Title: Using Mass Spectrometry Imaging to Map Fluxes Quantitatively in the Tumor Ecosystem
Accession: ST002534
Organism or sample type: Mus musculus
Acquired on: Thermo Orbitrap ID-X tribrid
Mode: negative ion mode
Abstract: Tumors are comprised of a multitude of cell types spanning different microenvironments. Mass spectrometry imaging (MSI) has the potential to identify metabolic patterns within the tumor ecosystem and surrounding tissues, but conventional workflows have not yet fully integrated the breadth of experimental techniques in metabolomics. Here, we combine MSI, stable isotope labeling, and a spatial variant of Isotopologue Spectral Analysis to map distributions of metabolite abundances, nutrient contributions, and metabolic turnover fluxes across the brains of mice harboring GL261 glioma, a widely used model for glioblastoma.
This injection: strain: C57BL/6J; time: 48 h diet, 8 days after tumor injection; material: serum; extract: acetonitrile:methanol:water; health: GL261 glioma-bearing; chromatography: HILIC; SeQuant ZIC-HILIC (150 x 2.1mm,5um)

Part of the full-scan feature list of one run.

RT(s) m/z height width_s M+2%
225 93.001 2.5e4 29 -
225 153.032 1.1e4 8 -
225 108.022 7.5e3 19 -
225 221.800 6.0e3 13 -
225 87.045 5.3e3 27 -
225 313.932 2.9e3 11 -
227 232.925 2.8e4 19 -
227 286.913 2.0e4 21 -
227 142.918 1.7e4 13 -
227 140.919 1.3e4 13 -
227 278.964 6.9e3 15 -
227 180.814 6.6e3 23 -
227 176.819 6.1e3 19 -
227 276.966 6.0e3 51 -
227 294.182 5.8e3 48 -
227 198.956 3.7e3 23 -
227 226.083 3.6e3 8 -
227 214.835 3.5e3 29 -
229 91.032 1.0e5 8 -
229 92.036 2.2e4 33 -
229 178.815 1.9e4 19 -
229 76.971 1.6e4 37 -
229 176.817 1.4e4 19 -
229 272.944 1.1e4 51 -
229 180.813 8.8e3 19 -
229 173.008 5.2e3 17 -
229 364.890 4.2e3 11 -
229 324.992 3.6e3 15 -
229 90.010 3.5e3 36 -
229 233.954 3.4e3 15 -
229 96.971 3.0e3 13 -
229 223.801 2.9e3 15 -
232 230.953 4.4e4 15 91
232 325.042 6.1e3 11 -
232 151.035 3.3e3 17 -
232 228.972 2.9e3 23 -
234 127.897 1.1e4 44 -
234 151.033 8.4e3 21 -
234 152.032 6.8e3 11 -
234 105.961 4.0e3 48 -
